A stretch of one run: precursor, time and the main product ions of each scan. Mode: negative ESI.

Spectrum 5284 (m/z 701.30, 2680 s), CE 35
mzs: [632.86,644.16,654.93,655.96,682.72]
intensities: [2.04,3.95,100.00,3.94,2.62]

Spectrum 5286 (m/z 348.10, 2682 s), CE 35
mzs: [206.96,208.05,278.82,290.86,304.01,305.12]
intensities: [94.24,3.87,2.45,22.19,100.00,6.11]

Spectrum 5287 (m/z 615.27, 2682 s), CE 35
mzs: [567.78,571.08,572.22]
intensities: [3.56,100.00,6.85]

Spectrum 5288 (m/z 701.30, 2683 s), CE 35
mzs: [576.82,642.82,654.95,656.09]
intensities: [2.21,3.03,100.00,2.59]

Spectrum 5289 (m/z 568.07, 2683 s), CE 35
mzs: [207.04,304.10,347.85,348.94,407.05,500.64,521.90,551.27]
intensities: [15.58,16.14,100.00,5.07,3.88,3.44,3.74,2.22]

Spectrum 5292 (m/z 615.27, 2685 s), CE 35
mzs: [567.55,571.15,572.27]
intensities: [2.59,100.00,6.39]

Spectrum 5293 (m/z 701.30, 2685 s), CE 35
mzs: [642.69,654.94,656.12]
intensities: [4.67,100.00,2.66]

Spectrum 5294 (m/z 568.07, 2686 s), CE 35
mzs: [207.01,218.95,304.06,322.80,347.84,348.91,407.17,433.07,499.04,500.08,521.73,522.76,557.12]
intensities: [17.47,3.85,14.83,3.22,100.00,3.86,3.65,4.31,6.16,3.36,7.40,3.37,2.84]

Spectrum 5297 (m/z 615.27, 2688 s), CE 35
mzs: [571.19,572.23]
intensities: [100.00,6.63]

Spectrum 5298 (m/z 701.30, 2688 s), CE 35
mzs: [637.09,642.78,654.92,656.26,683.50]
intensities: [4.67,7.64,100.00,7.28,2.26]

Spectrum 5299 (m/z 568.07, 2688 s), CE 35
mzs: [207.12,219.01,304.02,304.92,324.81,347.77,348.65,407.04,408.15,432.79,498.74,500.72,521.90]
intensities: [12.76,6.56,14.95,2.25,2.13,100.00,4.21,8.96,2.52,5.46,2.27,2.65,6.35]

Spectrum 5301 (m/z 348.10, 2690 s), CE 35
mzs: [206.96,208.02,278.80,290.84,304.01,305.08]
intensities: [100.00,2.54,3.48,23.22,98.14,4.39]

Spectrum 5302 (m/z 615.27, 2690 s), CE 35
mzs: [571.12,572.26]
intensities: [100.00,3.72]

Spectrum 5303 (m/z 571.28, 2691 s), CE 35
mzs: [207.15,220.90,247.15,304.11,306.13,347.81,348.81,349.91,469.06,502.88,523.69,525.94,527.21,528.28]
intensities: [21.66,13.89,5.91,12.13,5.21,100.00,27.17,7.05,23.65,5.58,11.01,5.31,41.26,8.62]

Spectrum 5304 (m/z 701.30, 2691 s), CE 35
mzs: [267.31,460.96,604.21,633.03,637.07,642.57,643.42,653.00,653.94,655.06,656.03,657.08,669.09,683.05]
intensities: [3.26,2.52,2.51,2.66,5.22,13.56,3.85,4.31,6.34,100.00,16.56,9.72,2.88,2.26]

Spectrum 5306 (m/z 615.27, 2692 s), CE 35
mzs: [571.22,572.19]
intensities: [100.00,3.03]

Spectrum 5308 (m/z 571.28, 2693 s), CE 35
mzs: [207.00,220.85,247.19,304.07,304.86,347.83,348.88,349.97,469.14,470.15,501.71,524.94,527.09,528.15]
intensities: [14.03,17.25,6.64,9.61,5.16,100.00,14.51,16.70,32.89,6.50,9.88,7.62,77.93,9.86]

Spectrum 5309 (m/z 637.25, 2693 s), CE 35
mzs: [551.27,592.99]
intensities: [2.42,100.00]

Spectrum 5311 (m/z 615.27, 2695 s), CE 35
mzs: [571.12,572.23]
intensities: [100.00,3.77]

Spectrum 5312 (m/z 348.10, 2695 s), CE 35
mzs: [207.06,208.03,290.82,304.01,305.02]
intensities: [100.00,4.63,25.29,98.49,8.31]

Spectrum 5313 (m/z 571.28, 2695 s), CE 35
mzs: [207.01,220.84,247.19,304.08,305.11,347.72,348.78,349.84,409.19,469.00,502.45,526.01,527.17,528.33]
intensities: [11.96,17.24,8.70,13.55,5.54,100.00,13.10,17.20,4.36,35.99,4.60,5.43,87.99,9.05]

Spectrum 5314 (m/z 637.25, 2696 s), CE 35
mzs: [593.04,594.09]
intensities: [100.00,2.42]

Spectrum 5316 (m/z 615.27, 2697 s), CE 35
mzs: [571.12,572.26]
intensities: [100.00,2.83]

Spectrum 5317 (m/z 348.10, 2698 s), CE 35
mzs: [206.93,208.01,278.92,290.86,304.01,305.11]
intensities: [92.29,2.61,2.04,22.81,100.00,5.09]

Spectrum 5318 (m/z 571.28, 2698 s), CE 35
mzs: [189.09,206.92,220.77,247.04,304.11,347.81,348.90,349.84,469.08,470.33,502.66,527.15,528.13,529.10]
intensities: [4.87,16.77,18.75,13.54,8.75,93.02,16.75,12.51,25.81,4.76,8.18,100.00,17.38,4.92]

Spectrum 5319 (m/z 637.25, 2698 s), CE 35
mzs: [551.07,593.04]
intensities: [2.98,100.00]

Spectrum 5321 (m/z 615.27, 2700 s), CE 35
mzs: [571.10,572.28]
intensities: [100.00,2.83]

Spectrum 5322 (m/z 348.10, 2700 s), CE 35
mzs: [206.95,208.06,279.04,291.00,304.04,305.17]
intensities: [95.95,2.93,2.44,25.20,100.00,3.48]

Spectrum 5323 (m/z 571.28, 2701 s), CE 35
mzs: [207.09,220.91,247.13,303.99,347.89,348.86,349.99,468.85,469.72,502.82,512.85,524.00,527.18,528.25]
intensities: [15.30,12.35,8.69,17.14,100.00,19.31,10.12,16.26,6.51,11.52,5.78,4.79,90.23,13.18]

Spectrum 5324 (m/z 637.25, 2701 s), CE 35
mzs: [589.95,592.98]
intensities: [2.23,100.00]

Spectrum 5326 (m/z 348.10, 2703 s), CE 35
mzs: [206.96,208.02,278.93,290.83,303.99,304.96]
intensities: [97.61,2.83,2.52,23.54,100.00,5.24]

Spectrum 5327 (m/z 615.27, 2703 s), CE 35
mzs: [571.09,572.12]
intensities: [100.00,7.44]

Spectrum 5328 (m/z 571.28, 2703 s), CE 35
mzs: [206.96,220.80,304.10,347.83,348.76,349.90,409.13,469.20,502.92,524.57,527.07,528.11,529.19,540.83]
intensities: [19.70,5.04,13.10,100.00,24.94,8.99,13.68,10.32,7.86,6.76,95.02,21.28,7.04,4.61]

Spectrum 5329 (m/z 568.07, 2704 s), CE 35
mzs: [207.05,219.04,304.04,324.65,347.87,349.06,432.77,498.96,500.73,504.82,509.14,521.42,522.49,549.80]
intensities: [28.76,4.61,13.99,2.62,100.00,4.23,3.86,2.94,8.98,2.30,2.25,2.42,5.87,3.48]

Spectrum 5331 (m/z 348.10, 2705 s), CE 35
mzs: [207.01,207.98,278.86,290.87,304.00,305.03]
intensities: [92.48,2.90,2.04,23.10,100.00,4.45]

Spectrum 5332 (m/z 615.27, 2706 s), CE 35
mzs: [567.73,571.14,572.21]
intensities: [3.86,100.00,8.92]

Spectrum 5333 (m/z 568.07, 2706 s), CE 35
mzs: [207.03,219.00,304.05,347.91,349.09,406.96,432.93,498.75,500.94,508.51,520.50,521.91]
intensities: [18.35,4.37,16.38,100.00,5.36,2.83,2.02,2.35,5.97,3.01,2.99,10.93]

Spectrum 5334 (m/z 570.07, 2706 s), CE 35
mzs: [206.91,220.91,304.13,305.00,347.80,348.91,349.92,409.24,432.70,500.77,502.87,522.76,523.90,527.13]
intensities: [33.25,4.31,9.59,4.40,100.00,28.83,10.57,6.74,5.29,7.13,3.98,3.08,12.32,29.39]

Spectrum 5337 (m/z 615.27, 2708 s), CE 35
mzs: [546.47,547.58,567.79,569.03,571.19,572.17,613.42]
intensities: [4.08,2.24,6.68,2.73,100.00,8.68,2.07]

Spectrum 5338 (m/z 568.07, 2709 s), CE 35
mzs: [206.98,304.01,322.74,347.81,348.72,432.65,498.90,500.12,522.04]
intensities: [17.04,11.48,2.95,100.00,3.12,2.95,2.37,3.02,5.28]

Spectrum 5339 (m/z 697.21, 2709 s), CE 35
mzs: [304.06,347.99,537.90,560.59,593.14,594.00,599.36,600.41,619.20,638.81,640.71,651.22,653.05,680.00]
intensities: [45.95,77.44,43.75,22.41,60.45,21.58,90.92,41.31,61.62,25.76,54.88,25.56,100.00,28.20]

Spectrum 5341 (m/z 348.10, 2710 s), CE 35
mzs: [206.95,207.97,290.87,304.03,305.19]
intensities: [99.02,2.56,25.05,100.00,3.81]

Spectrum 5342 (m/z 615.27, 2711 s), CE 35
mzs: [545.83,567.76,568.71,571.08,572.09]
intensities: [2.53,7.46,4.43,100.00,9.50]

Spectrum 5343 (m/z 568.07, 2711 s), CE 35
mzs: [206.93,218.87,304.09,347.83,348.86,416.87,498.63,499.58,500.78,521.82,536.18]
intensities: [25.59,5.19,18.26,100.00,6.27,2.02,4.12,2.89,6.09,7.37,2.37]

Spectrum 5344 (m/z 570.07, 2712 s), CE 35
mzs: [207.04,208.08,219.04,304.07,305.13,347.88,348.96,349.72,409.13,469.27,502.83,523.67,527.17,529.27]
intensities: [20.17,5.30,2.98,18.16,3.80,100.00,29.49,9.07,11.91,3.94,6.71,5.30,75.15,12.61]

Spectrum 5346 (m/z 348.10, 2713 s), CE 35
mzs: [206.98,208.01,278.84,290.93,303.97,305.11]
intensities: [100.00,4.17,2.30,23.12,98.24,4.15]

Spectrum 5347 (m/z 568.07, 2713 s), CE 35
mzs: [207.02,218.95,303.98,325.00,347.91,349.04,416.10,498.73,500.72,510.97,520.67,521.82,522.62,523.88]
intensities: [23.66,3.45,20.89,3.69,100.00,6.46,2.26,5.55,3.91,2.23,3.59,5.64,3.63,2.46]

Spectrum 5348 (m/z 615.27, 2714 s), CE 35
mzs: [529.23,545.77,546.50,567.63,568.87,571.09,572.08]
intensities: [2.42,3.30,2.82,10.01,3.86,100.00,10.71]

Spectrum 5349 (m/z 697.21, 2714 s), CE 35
mzs: [206.86,287.06,347.90,538.10,593.15,594.15,599.50,601.43,619.01,619.98,638.45,640.66,649.58,653.09]
intensities: [16.75,18.20,69.19,22.42,53.76,31.57,100.00,21.45,35.33,17.47,21.63,38.26,17.52,65.19]

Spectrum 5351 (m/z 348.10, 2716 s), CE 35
mzs: [207.00,208.09,278.88,290.86,304.02,305.00]
intensities: [92.19,3.63,2.60,24.07,100.00,6.98]

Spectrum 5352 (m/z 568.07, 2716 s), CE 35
mzs: [206.94,219.15,304.19,347.94,348.94,484.59,499.42,520.48,521.42]
intensities: [24.13,4.14,19.15,100.00,4.28,2.44,2.42,3.20,4.92]

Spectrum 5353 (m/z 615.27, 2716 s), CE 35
mzs: [478.69,528.98,545.91,555.90,567.78,569.70,571.14,572.34,573.43]
intensities: [3.81,2.80,3.44,2.57,13.15,2.27,100.00,7.43,2.62]

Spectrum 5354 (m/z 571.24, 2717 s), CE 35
mzs: [207.00,304.07,347.81,348.94,349.95,409.17,525.03,527.11,528.15,529.19]
intensities: [3.79,3.42,28.42,6.16,2.71,3.05,2.37,100.00,23.39,2.28]

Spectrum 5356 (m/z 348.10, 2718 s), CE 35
mzs: [207.01,207.99,278.92,290.88,304.01,305.07]
intensities: [99.22,2.49,2.15,22.86,100.00,5.18]

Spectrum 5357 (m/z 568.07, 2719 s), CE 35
mzs: [207.00,218.90,304.03,347.79,348.69,366.13,499.81,508.87,520.84,521.70,522.88]
intensities: [17.09,2.37,19.30,100.00,5.31,3.20,2.56,2.71,2.03,7.65,5.41]

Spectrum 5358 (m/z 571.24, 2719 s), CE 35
mzs: [207.03,304.05,347.87,348.88,349.88,527.19,528.21]
intensities: [4.67,2.86,26.12,6.38,2.27,100.00,15.48]

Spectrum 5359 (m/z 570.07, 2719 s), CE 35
mzs: [206.98,208.17,220.96,304.01,305.15,347.88,348.93,349.79,409.35,468.98,500.76,523.14,524.07,527.23]
intensities: [11.56,2.58,2.26,12.61,2.31,69.87,21.98,7.39,2.27,2.68,2.73,3.33,2.49,100.00]

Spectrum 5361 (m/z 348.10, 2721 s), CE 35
mzs: [206.95,208.11,278.99,290.87,304.08,305.15]
intensities: [99.02,6.21,2.56,28.69,100.00,7.10]

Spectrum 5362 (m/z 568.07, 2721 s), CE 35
mzs: [207.00,219.07,304.09,347.13,347.82,348.82,432.64,499.92,500.88,520.87,521.90,523.24,536.26,548.73]
intensities: [17.22,2.21,23.21,4.24,100.00,5.26,6.68,3.16,3.75,2.21,5.07,2.65,2.79,2.37]

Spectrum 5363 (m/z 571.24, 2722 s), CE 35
mzs: [207.02,304.06,347.81,348.99,349.88,502.68,524.92,527.11,528.15]
intensities: [8.41,6.01,40.58,7.29,3.71,4.11,2.57,100.00,11.96]

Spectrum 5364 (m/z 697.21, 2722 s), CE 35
mzs: [207.23,304.00,347.94,537.92,593.00,594.01,599.26,619.08,620.13,640.84,650.65,651.76,652.96,672.62]
intensities: [20.89,19.04,64.11,24.21,82.42,58.54,100.00,55.37,27.44,22.19,27.88,22.08,37.55,45.02]

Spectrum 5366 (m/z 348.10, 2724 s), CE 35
mzs: [207.02,208.08,278.84,290.89,304.04,305.13]
intensities: [99.22,3.18,3.10,27.22,100.00,5.26]

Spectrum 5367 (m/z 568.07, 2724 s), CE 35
mzs: [207.04,218.72,304.20,347.88,348.88,366.16,484.21,484.94,498.73,499.82,522.80,548.46]
intensities: [16.86,4.05,18.47,100.00,3.00,3.11,2.64,2.02,2.35,7.55,3.74,2.12]

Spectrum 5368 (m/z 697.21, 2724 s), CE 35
mzs: [347.94,537.96,544.73,593.04,593.99,599.34,618.97,619.89,640.59,649.59,650.68,652.72,672.27,672.98]
intensities: [87.35,26.10,38.53,100.00,52.83,78.86,57.32,37.04,62.79,41.14,21.73,50.78,55.27,49.41]

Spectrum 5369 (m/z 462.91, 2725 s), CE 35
mzs: [160.69,162.81,218.94,220.92,326.86,393.77,394.83,403.81,404.84,405.87,415.93,416.94,417.93]
intensities: [3.11,3.51,6.98,6.11,2.21,2.98,2.85,18.68,100.00,15.69,6.65,2.79,2.02]

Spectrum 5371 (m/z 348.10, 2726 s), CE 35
mzs: [207.00,208.11,278.88,290.81,303.99,305.01]
intensities: [99.90,2.76,2.48,24.17,100.00,4.49]

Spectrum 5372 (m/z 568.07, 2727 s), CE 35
mzs: [207.02,218.88,304.11,347.84,348.66,499.13,508.75,520.59,521.86]
intensities: [17.32,2.42,28.93,100.00,2.33,2.00,2.48,3.13,7.97]

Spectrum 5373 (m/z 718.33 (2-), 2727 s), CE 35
mzs: [578.05,649.47,650.38,651.40,672.05,672.91,674.32,695.32,1345.36,1346.47,1347.49]
intensities: [9.18,4.74,2.52,3.88,17.88,23.49,3.71,100.00,20.03,10.44,2.95]

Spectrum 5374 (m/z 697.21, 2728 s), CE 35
mzs: [206.99,304.18,347.95,494.12,592.98,594.11,599.43,601.35,619.01,640.57,651.07,653.06,672.53,673.14]
intensities: [46.14,22.34,77.00,22.79,51.37,40.43,100.00,19.47,41.43,33.54,37.13,34.96,50.29,24.39]

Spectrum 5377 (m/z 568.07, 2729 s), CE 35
mzs: [207.03,218.83,304.12,322.82,324.83,347.93,348.92,432.53,441.35,520.69,521.81]
intensities: [19.14,3.77,19.48,2.23,2.10,100.00,4.24,2.03,2.03,7.18,6.26]

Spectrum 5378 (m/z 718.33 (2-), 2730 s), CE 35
mzs: [303.99,578.09,649.06,650.52,651.73,672.05,673.03,674.10,674.95,695.23,696.13,702.26,1345.35,1346.49]
intensities: [4.93,8.06,7.16,5.14,3.44,21.95,39.04,5.30,4.93,100.00,2.46,2.46,28.34,13.37]

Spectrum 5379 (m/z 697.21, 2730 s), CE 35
mzs: [207.06,304.13,347.80,538.01,541.01,593.01,599.28,600.36,601.45,619.13,640.75,650.56,652.98,673.02]
intensities: [21.85,18.76,100.00,50.68,29.64,42.19,86.13,36.21,17.80,39.60,37.52,21.15,33.47,42.50]

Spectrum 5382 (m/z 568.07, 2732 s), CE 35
mzs: [207.00,304.07,347.80,348.70,414.91,484.20,500.06,500.89,504.05,520.91,535.03]
intensities: [20.74,16.52,100.00,4.22,5.15,3.05,2.38,2.75,2.18,2.54,3.14]

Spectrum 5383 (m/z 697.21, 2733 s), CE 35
mzs: [207.12,347.77,537.82,582.02,593.06,599.40,600.23,601.41,618.89,619.94,628.73,640.75,650.92,652.97]
intensities: [22.11,78.61,41.02,19.64,100.00,65.97,37.99,36.47,40.33,24.84,29.93,37.50,25.56,54.88]

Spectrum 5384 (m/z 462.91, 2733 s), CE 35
mzs: [218.95,220.99,395.39,403.17,403.90,404.82,405.84,415.99,417.21,443.86]
intensities: [4.05,3.40,2.12,3.48,13.10,100.00,16.81,3.78,2.37,2.03]

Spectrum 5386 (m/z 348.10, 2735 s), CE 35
mzs: [206.99,208.11,290.87,304.00,305.12]
intensities: [96.92,4.02,19.49,100.00,4.75]

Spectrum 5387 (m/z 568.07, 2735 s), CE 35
mzs: [207.06,208.11,304.06,347.32,347.96,348.99,498.68,500.60,521.34,522.20]
intensities: [21.88,2.35,17.10,8.62,100.00,4.81,2.50,3.41,6.75,3.67]

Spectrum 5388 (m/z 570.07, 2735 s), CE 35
mzs: [207.01,208.01,209.04,303.95,347.82,348.85,349.97,500.83,501.89,502.88,510.83,522.94,525.00,527.30]
intensities: [27.03,3.93,2.72,14.26,100.00,25.07,6.98,6.27,3.50,5.15,5.01,9.39,4.87,6.33]

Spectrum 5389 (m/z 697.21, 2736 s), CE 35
mzs: [304.14,347.90,461.04,538.02,541.20,593.01,599.35,600.40,601.41,619.06,640.84,649.93,652.92,673.68]
intensities: [31.79,92.09,17.41,31.45,17.82,86.18,100.00,37.52,17.72,58.64,40.09,16.77,45.85,16.85]

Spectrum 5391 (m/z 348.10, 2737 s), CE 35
mzs: [206.95,207.97,278.89,290.90,304.03,305.12]
intensities: [91.65,2.75,2.02,23.30,100.00,3.92]

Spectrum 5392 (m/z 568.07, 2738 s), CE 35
mzs: [207.01,218.80,304.02,347.77,348.62,498.61,499.60,501.09,521.53]
intensities: [19.20,4.16,10.33,100.00,2.05,3.06,2.44,2.54,7.90]

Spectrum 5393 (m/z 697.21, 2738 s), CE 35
mzs: [206.98,347.89,537.83,575.09,593.02,593.94,599.40,600.49,619.05,638.96,640.74,650.90,653.04,653.95]
intensities: [27.88,59.03,47.75,11.80,65.67,35.64,100.00,16.30,59.08,20.67,52.54,25.10,34.55,21.97]

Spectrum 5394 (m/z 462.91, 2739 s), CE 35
mzs: [160.96,162.99,219.00,220.93,372.17,394.69,403.97,404.74,405.82,415.91,416.94]
intensities: [4.06,2.01,4.46,4.27,2.18,2.78,16.88,100.00,11.73,4.57,2.15]

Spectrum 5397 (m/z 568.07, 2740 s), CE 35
mzs: [207.04,218.80,304.03,324.96,347.80,348.95,430.75,467.28,498.78,509.08,510.93,521.80,549.34]
intensities: [17.70,3.60,18.03,2.38,100.00,6.02,2.96,2.46,2.61,2.33,2.51,4.77,2.56]

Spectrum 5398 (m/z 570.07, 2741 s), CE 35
mzs: [207.01,220.83,304.15,305.16,347.79,348.86,349.92,432.62,467.19,503.06,522.89,523.69,527.10,538.55]
intensities: [22.36,3.73,13.49,3.80,100.00,28.15,3.08,6.12,13.48,3.60,3.57,3.03,5.24,3.04]

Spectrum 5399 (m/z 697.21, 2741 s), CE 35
mzs: [304.08,347.93,494.00,538.05,560.87,593.01,599.34,619.04,620.11,628.73,629.81,640.86,649.41,653.01]
intensities: [17.29,48.34,16.24,25.98,22.57,100.00,61.08,36.35,13.18,11.93,15.19,13.68,13.62,48.29]

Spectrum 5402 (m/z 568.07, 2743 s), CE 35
mzs: [206.94,218.83,304.12,347.74,348.84,467.16,498.80,520.80,521.86,549.14]
intensities: [14.27,4.70,13.92,100.00,6.16,14.07,2.24,3.09,4.14,2.13]

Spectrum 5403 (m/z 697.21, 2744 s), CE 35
mzs: [207.13,304.04,347.85,538.01,582.11,593.01,599.23,600.39,620.03,628.81,638.85,640.85,650.93,652.98]
intensities: [41.99,35.40,100.00,20.94,33.33,44.97,61.67,43.02,29.37,20.73,20.90,40.11,27.71,65.19]

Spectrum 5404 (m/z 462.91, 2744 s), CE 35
mzs: [161.14,162.96,218.85,220.90,403.89,404.77,405.80,416.00,417.05,417.87]
intensities: [2.33,2.54,8.32,6.46,17.63,100.00,15.53,2.01,2.89,2.83]

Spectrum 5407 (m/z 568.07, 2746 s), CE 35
mzs: [207.02,218.97,304.07,347.83,348.73,467.16,498.90,500.92,520.68,521.89,522.69]
intensities: [19.51,3.64,17.80,100.00,4.80,15.69,4.23,3.90,2.86,6.35,2.60]

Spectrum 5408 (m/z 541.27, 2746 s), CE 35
mzs: [161.07,178.87,333.20,334.17,350.92,379.24,405.85,481.30,494.82,495.81,496.86,497.76]
intensities: [2.88,18.25,100.00,17.07,2.13,2.26,2.26,2.72,37.16,12.81,6.78,6.26]

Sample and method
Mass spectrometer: Thermo Scientific LTQ FT
